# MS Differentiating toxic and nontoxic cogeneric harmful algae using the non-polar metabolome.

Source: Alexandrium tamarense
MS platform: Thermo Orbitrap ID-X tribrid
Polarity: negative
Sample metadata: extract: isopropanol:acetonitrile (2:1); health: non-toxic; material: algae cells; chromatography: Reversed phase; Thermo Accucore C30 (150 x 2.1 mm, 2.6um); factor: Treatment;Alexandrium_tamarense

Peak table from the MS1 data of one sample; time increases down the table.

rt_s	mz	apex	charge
186	1687.092	1.8e5	1
186	864.501	1.7e5	-
186	619.437	1.6e5	-
186	755.449	1.4e5	-
186	497.397	1.3e5	-
186	465.018	1.1e5	-
186	283.001	1.1e5	-
186	964.544	1.0e5	-
186	1003.545	1.0e5	-
186	1011.571	1.0e5	-
186	669.404	5.9e5	1
186	800.450	5.3e5	1
186	283.265	5.1e5	1
186	834.483	4.2e5	1
186	848.506	4.1e5	1
186	786.470	4.0e5	1
186	855.595	3.6e5	1
186	681.412	3.3e5	1
186	830.497	3.1e5	1
186	737.439	3.0e5	1
186	965.529	2.5e5	1
186	846.491	2.5e5	1
186	979.545	2.5e5	1
186	951.549	2.4e5	1
186	796.504	2.0e5	-
186	876.502	2.0e5	-
186	1062.926	2.0e5	-
186	704.495	1.6e5	-
186	983.539	1.5e5	-
186	850.486	1.5e5	-
186	1612.007	1.4e5	-
186	995.540	1.4e5	-
186	949.534	1.4e5	-
186	641.417	1.3e5	-
186	479.091	1.2e5	-
186	387.026	1.2e5	-
186	713.438	1.2e5	-
186	699.459	1.2e5	-
186	757.466	1.2e5	-
186	895.590	1.2e5	-
